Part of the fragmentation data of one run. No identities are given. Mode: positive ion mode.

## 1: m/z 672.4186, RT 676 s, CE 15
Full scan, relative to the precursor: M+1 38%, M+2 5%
* {113.9047, 1}
* {165.0509, 1}
* {286.1750, 1}
* {357.0452, 1}
* {432.2676, 1}
* {528.6516, 1}
* {583.4081, 1}
* {593.3577, 1}
* {613.3386, 1}
* {625.2405, 1}
* {642.4187, 2}
* {651.7116, 1}
* {653.4033, 1}
* {672.4183, 100}

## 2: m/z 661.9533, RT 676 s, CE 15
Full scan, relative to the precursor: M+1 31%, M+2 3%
* {89.0594, 56}
* {133.0881, 46}
* {199.0911, 24}
* {385.7136, 37}
* {421.2413, 33}
* {529.3659, 26}
* {551.3270, 22}
* {592.7444, 23}
* {620.9066, 24}
* {624.4219, 31}
* {628.3935, 33}
* {629.3862, 32}
* {629.8984, 24}
* {661.9527, 100}

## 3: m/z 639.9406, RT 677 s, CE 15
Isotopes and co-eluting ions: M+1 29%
* {84.9015, 28}
* {89.0601, 93}
* {133.0850, 53}
* {298.1721, 42}
* {333.1872, 45}
* {375.1983, 30}
* {421.2359, 49}
* {514.4213, 27}
* {523.2636, 22}
* {529.3734, 24}
* {537.2219, 31}
* {543.3814, 22}
* {631.4338, 28}
* {639.9395, 100}

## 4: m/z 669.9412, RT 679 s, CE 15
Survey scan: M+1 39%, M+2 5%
* {179.0270, 65}
* {301.1752, 57}
* {367.2601, 76}
* {397.2870, 48}
* {417.2632, 66}
* {420.8354, 68}
* {425.2876, 59}
* {490.2894, 50}
* {568.3666, 91}
* {588.3458, 100}
* {629.3936, 66}
* {654.2215, 48}
* {664.2525, 62}
* {669.9449, 68}

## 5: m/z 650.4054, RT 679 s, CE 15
* {144.0770, 100}
* {151.0131, 25}
* {210.1159, 50}
* {215.1418, 32}
* {221.1286, 47}
* {261.2200, 29}
* {263.1307, 43}
* {355.0690, 33}
* {537.3133, 26}
* {596.4182, 43}
* {617.2363, 31}
* {628.9736, 72}
* {640.3062, 28}
* {650.3957, 28}

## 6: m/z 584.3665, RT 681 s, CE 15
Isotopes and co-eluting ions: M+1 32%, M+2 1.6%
* {62.0143, 7}
* {91.9096, 4}
* {185.1515, 6}
* {197.1761, 6}
* {280.1706, 7}
* {337.0523, 4}
* {367.6576, 4}
* {423.9138, 5}
* {455.3458, 4}
* {485.4329, 7}
* {522.5522, 4}
* {531.3109, 4}
* {554.3738, 6}
* {584.3697, 100}

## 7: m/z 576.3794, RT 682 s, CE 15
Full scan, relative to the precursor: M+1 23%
* {91.0527, 16}
* {198.1376, 10}
* {208.1058, 10}
* {215.1728, 9}
* {233.0210, 10}
* {237.1456, 21}
* {325.1693, 10}
* {417.2397, 11}
* {441.0024, 12}
* {441.3607, 22}
* {477.0521, 11}
* {500.3484, 13}
* {535.3286, 41}
* {576.3809, 100}

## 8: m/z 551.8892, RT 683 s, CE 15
* {147.0577, 41}
* {207.0298, 46}
* {209.1542, 73}
* {268.9952, 47}
* {281.0523, 100}
* {327.0722, 48}
* {357.0721, 43}
* {420.2260, 35}
* {473.3258, 34}
* {487.3079, 47}
* {508.3975, 34}
* {510.8348, 46}
* {516.3568, 64}
* {544.4664, 43}

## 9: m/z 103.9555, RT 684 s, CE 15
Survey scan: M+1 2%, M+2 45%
* {69.0187, 46}
* {72.0656, 100}
* {73.8957, 65}
* {74.0603, 35}
* {77.9586, 37}
* {78.0420, 65}
* {94.8714, 39}
* {96.1132, 43}

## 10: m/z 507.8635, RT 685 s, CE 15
* {87.0261, 100}
* {114.0568, 49}
* {123.1368, 83}
* {149.1319, 74}
* {165.0466, 70}
* {206.8753, 60}
* {251.0593, 83}
* {309.0824, 47}
* {343.8962, 81}
* {410.2449, 43}
* {442.3040, 49}
* {458.2570, 64}
* {469.3170, 91}
* {479.2509, 51}

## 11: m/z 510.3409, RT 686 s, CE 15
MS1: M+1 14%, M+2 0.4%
* {73.0536, 32}
* {77.0397, 21}
* {121.0991, 39}
* {133.0670, 35}
* {176.1523, 42}
* {265.0382, 30}
* {349.2894, 20}
* {402.0709, 27}
* {416.2115, 30}
* {442.2304, 39}
* {467.5537, 29}
* {470.5490, 20}
* {480.3413, 34}
* {510.3458, 100}

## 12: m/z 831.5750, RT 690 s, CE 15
* {403.4386, 5}
* {516.8113, 8}
* {549.3355, 5}
* {565.5882, 6}
* {631.6254, 5}
* {650.5742, 5}
* {737.7997, 8}
* {739.8611, 5}
* {741.5010, 4}
* {797.6276, 6}
* {800.5667, 6}
* {809.3796, 5}
* {831.5645, 100}
* {831.5838, 88}

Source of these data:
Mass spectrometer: Waters SYNAPT G2-S
